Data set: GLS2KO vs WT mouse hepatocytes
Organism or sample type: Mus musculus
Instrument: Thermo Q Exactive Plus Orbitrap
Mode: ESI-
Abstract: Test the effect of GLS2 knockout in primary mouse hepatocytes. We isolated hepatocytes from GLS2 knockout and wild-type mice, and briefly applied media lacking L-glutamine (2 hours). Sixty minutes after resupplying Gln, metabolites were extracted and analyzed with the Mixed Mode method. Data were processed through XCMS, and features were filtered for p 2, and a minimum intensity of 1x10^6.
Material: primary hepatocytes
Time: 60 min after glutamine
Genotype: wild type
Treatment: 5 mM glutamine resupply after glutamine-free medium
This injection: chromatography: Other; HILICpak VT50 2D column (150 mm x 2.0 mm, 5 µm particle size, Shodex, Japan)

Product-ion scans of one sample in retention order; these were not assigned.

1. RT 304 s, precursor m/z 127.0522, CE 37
m/z 126.9052 : 100.0, 127.0496 : 0.7.

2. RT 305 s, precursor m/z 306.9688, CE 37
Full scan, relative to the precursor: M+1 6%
m/z 78.1554 : 18.1, 78.7518 : 18.6, 102.9569 : 35.2, 126.9051 : 100.0, 127.0865 : 20.4, 169.4173 : 19.1, 191.6391 : 20.5, 258.6522 : 22.0.

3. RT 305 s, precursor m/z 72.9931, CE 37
m/z 62.8428 : 96.3, 72.9931 : 100.0.

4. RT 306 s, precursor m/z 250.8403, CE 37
m/z 60.0723 : 1.3, 60.9319 : 1.3, 62.0018 : 1.2, 100.9462 : 100.0, 126.9055 : 9.2, 131.9141 : 1.6, 177.7824 : 1.5, 250.8411 : 17.1.

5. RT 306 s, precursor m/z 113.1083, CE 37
m/z 50.8643 : 4.4, 52.6184 : 3.7, 62.6049 : 3.7, 68.9958 : 100.0, 69.7166 : 3.7, 70.7779 : 3.5, 77.2910 : 3.7, 84.9907 : 5.8, 93.8059 : 3.4, 104.4014 : 3.6, 104.4980 : 4.0, 109.7642 : 3.2.

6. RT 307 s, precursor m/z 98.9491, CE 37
m/z 82.9542 : 5.3, 98.9491 : 100.0.

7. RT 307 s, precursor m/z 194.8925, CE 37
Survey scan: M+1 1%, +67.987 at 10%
m/z 126.9051 : 100.0, 194.8931 : 2.7.

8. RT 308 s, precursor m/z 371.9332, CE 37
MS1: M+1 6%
m/z 126.9051 : 100.0.

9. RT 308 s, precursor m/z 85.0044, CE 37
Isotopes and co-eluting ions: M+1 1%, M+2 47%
m/z 52.2119 : 3.9, 55.1117 : 4.0, 57.9932 : 4.9, 58.6278 : 3.7, 85.0044 : 100.0.

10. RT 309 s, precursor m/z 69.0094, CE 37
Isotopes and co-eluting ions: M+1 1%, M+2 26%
m/z 50.7146 : 14.8, 56.7322 : 14.2, 60.9739 : 13.4, 61.9642 : 15.4, 62.7128 : 15.1, 67.1336 : 15.6, 69.0095 : 100.0.

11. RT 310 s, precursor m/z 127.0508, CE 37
m/z 126.9051 : 100.0.

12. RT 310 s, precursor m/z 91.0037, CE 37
m/z 60.7710 : 98.0, 66.8010 : 95.6, 78.9515 : 100.0.

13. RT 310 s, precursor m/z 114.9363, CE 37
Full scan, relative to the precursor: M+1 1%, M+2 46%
m/z 71.9688 : 4.3, 89.1031 : 1.5, 109.8561 : 1.3, 114.9364 : 100.0.

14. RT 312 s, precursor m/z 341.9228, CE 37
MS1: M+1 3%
m/z 54.5595 : 3.2, 59.2493 : 3.3, 67.6185 : 3.2, 75.4463 : 3.4, 111.3734 : 3.1, 126.9052 : 100.0, 170.4742 : 3.6, 185.5725 : 2.9.

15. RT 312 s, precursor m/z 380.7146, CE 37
m/z 71.1341 : 1.1, 126.9051 : 100.0, 380.7148 : 10.7.

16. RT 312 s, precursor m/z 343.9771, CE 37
m/z 72.3921 : 32.3, 85.1473 : 14.2, 98.9492 : 100.0, 103.4163 : 15.9, 108.3644 : 16.5, 116.9999 : 16.2, 142.1241 : 18.6, 191.7047 : 15.2, 298.3974 : 18.9, 340.4336 : 15.4.

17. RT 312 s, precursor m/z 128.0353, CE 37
m/z 50.8071 : 42.2, 66.1129 : 38.6, 109.3665 : 41.4, 122.3814 : 45.0, 128.0354 : 100.0.

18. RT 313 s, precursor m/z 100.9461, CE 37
m/z 57.0345 : 1.0, 84.9514 : 4.6, 100.9462 : 100.0.

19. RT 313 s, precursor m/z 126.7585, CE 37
m/z 126.9051 : 100.0.

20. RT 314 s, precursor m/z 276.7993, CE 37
m/z 126.9051 : 100.0, 276.7995 : 73.3.

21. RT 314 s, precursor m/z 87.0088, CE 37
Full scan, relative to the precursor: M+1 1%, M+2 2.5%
m/z 53.0760 : 49.4, 69.0947 : 61.5, 72.7034 : 84.6, 72.8604 : 68.9, 78.6090 : 50.7, 87.0089 : 100.0.

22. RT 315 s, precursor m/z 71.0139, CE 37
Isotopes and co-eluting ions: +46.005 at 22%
m/z 62.7976 : 100.0.

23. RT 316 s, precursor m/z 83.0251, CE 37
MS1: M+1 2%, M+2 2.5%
m/z 72.1425 : 12.1, 83.0252 : 100.0.

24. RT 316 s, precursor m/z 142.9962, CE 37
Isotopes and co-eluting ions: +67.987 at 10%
m/z 59.7769 : 6.9, 69.1797 : 5.3, 71.3875 : 29.2, 71.3912 : 7.6, 75.0087 : 100.0, 76.1283 : 6.1, 76.2544 : 5.8, 97.3831 : 7.4, 98.6724 : 6.1, 126.1033 : 5.6, 138.5896 : 6.4.

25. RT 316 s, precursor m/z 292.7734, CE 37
m/z 86.8988 : 1.5, 113.8917 : 1.6, 126.9050 : 100.0, 292.7739 : 29.6.

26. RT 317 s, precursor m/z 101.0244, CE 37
m/z 84.9513 : 100.0.

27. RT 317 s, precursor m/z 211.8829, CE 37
m/z 101.4877 : 2.8, 126.9050 : 100.0, 193.5201 : 2.9, 197.1501 : 2.9, 211.8831 : 11.5.

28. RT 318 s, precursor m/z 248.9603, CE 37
m/z 98.9491 : 100.0, 112.9858 : 15.5, 126.9051 : 9.6.

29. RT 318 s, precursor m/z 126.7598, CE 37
m/z 126.9051 : 100.0.

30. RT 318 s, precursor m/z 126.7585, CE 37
m/z 126.9051 : 100.0.

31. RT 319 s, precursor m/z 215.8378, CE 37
m/z 126.9051 : 58.3, 135.1142 : 1.3, 144.8972 : 1.3, 215.8378 : 100.0.

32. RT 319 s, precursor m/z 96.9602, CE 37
m/z 52.9423 : 2.2, 79.0280 : 2.3, 79.9575 : 9.0, 96.9602 : 100.0.

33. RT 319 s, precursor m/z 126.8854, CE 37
m/z 126.9052 : 100.0.

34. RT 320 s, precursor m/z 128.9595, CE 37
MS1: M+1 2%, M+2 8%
m/z 54.9009 : 21.2, 58.8529 : 21.0, 62.8197 : 21.6, 66.3759 : 19.7, 71.5678 : 100.0, 81.9451 : 22.1, 94.5314 : 20.8, 100.6908 : 20.8.

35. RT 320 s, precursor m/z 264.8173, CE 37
m/z 85.1109 : 3.2, 98.9492 : 20.7, 112.9858 : 100.0, 126.9051 : 7.0, 127.9415 : 2.7.

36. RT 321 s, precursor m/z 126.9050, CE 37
m/z 72.0439 : 0.7, 126.9051 : 100.0.

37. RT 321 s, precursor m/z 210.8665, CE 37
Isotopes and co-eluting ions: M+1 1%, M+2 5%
m/z 126.9051 : 100.0.

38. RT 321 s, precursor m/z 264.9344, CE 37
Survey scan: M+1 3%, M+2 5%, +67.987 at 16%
m/z 74.7143 : 2.7, 112.9857 : 100.0, 230.8600 : 2.5, 244.5658 : 2.8.

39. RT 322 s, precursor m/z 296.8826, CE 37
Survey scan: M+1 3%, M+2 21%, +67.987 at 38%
m/z 128.9597 : 100.0.

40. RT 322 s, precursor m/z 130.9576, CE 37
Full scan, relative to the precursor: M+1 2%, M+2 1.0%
m/z 53.6205 : 87.3, 80.3356 : 89.4, 92.2950 : 90.4, 98.7116 : 97.0, 122.7210 : 100.0, 128.0593 : 93.5.

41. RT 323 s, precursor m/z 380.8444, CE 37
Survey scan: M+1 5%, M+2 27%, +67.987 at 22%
m/z 72.0238 : 1.1, 126.9052 : 44.8, 128.9597 : 100.0, 212.9208 : 2.1.

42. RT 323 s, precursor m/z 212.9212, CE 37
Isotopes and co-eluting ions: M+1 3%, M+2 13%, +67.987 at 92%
m/z 51.0274 : 1.8, 69.0505 : 1.7, 71.0459 : 6.0, 71.0499 : 4.6, 126.9050 : 16.6, 128.9597 : 100.0.

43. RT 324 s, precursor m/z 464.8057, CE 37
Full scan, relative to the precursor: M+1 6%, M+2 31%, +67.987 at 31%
m/z 128.9597 : 100.0, 212.9214 : 3.1, 296.8838 : 1.0.

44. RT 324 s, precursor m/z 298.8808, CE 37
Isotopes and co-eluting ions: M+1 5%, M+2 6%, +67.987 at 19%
m/z 118.1205 : 2.4, 126.9047 : 2.5, 128.9596 : 100.0, 130.9574 : 43.5, 189.9969 : 2.5.

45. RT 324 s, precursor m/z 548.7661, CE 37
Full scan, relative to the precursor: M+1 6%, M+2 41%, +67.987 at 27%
m/z 128.9597 : 100.0, 212.9212 : 5.4, 296.8828 : 6.1.

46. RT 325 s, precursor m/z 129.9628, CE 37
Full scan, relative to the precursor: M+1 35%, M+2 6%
m/z 72.2132 : 100.0, 91.4789 : 58.1, 112.8425 : 64.5.

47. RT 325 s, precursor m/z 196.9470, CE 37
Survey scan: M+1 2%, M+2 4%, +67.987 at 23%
m/z 61.8952 : 2.1, 62.2914 : 2.0, 95.3316 : 2.1, 112.9858 : 100.0, 118.4051 : 2.3, 126.9048 : 2.8.

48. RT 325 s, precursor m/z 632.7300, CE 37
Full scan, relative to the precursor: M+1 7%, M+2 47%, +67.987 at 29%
m/z 128.9596 : 100.0, 212.9215 : 7.7, 296.8826 : 17.5, 424.1352 : 1.6.

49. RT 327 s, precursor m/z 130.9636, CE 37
m/z 62.6408 : 49.9, 64.0101 : 44.8, 72.0043 : 100.0, 100.4200 : 48.7, 114.1516 : 54.2.

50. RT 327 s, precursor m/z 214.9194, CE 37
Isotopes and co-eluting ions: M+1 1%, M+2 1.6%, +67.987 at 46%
m/z 54.0026 : 53.9, 128.9599 : 100.0, 130.9580 : 79.8, 139.0972 : 50.5.

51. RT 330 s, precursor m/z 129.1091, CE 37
m/z 72.3812 : 100.0, 83.3252 : 48.4, 89.2343 : 64.4, 106.8828 : 52.5, 113.3513 : 64.0.

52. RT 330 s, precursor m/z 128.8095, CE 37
m/z 52.2248 : 80.9, 61.3582 : 74.8, 74.1596 : 76.8, 74.7179 : 100.0.

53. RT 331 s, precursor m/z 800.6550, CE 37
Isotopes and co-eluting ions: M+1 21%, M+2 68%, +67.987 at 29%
m/z 126.9052 : 2.1, 128.9596 : 100.0, 176.9794 : 1.3, 212.9213 : 15.1, 245.1651 : 1.4, 296.8828 : 44.6, 314.2098 : 1.4, 323.9953 : 1.6, 337.8443 : 1.3, 380.8449 : 11.9, 418.9724 : 1.9, 419.8432 : 1.6, 696.2693 : 1.5.

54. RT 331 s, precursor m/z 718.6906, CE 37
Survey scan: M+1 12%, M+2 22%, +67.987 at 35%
m/z 61.0072 : 1.6, 128.9596 : 100.0, 130.0742 : 1.6, 130.9577 : 11.5, 193.9462 : 2.1, 212.9215 : 3.6, 214.9190 : 1.7, 296.8821 : 18.7, 298.8813 : 9.3, 380.8445 : 2.1, 476.1943 : 2.2, 530.0613 : 1.9, 577.4401 : 1.8, 715.0430 : 2.0.

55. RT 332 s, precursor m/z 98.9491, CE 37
m/z 72.6355 : 1.6, 82.9541 : 2.3, 98.9492 : 100.0.

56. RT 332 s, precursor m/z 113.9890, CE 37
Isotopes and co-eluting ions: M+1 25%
m/z 50.7105 : 86.1, 59.4794 : 100.0, 70.0071 : 89.6, 71.5397 : 95.3, 96.1845 : 91.0.

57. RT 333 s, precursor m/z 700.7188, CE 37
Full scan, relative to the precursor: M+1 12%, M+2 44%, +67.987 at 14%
m/z 70.9866 : 25.7, 112.9857 : 100.0, 116.8395 : 3.5, 128.9596 : 49.0, 146.0337 : 3.5, 146.8387 : 3.7, 196.9475 : 15.8, 280.9079 : 24.9, 288.8701 : 4.0, 296.8795 : 5.7, 437.9245 : 3.7, 520.5464 : 4.0, 601.9309 : 3.9, 652.4299 : 4.1.

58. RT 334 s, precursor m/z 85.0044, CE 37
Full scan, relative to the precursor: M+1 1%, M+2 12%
m/z 85.0044 : 100.0.

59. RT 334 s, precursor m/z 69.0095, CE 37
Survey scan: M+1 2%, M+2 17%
m/z 55.2303 : 18.5, 69.0095 : 100.0.

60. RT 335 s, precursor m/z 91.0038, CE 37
m/z 57.0351 : 15.5, 62.5660 : 14.4, 71.0398 : 100.0, 82.2018 : 14.8.
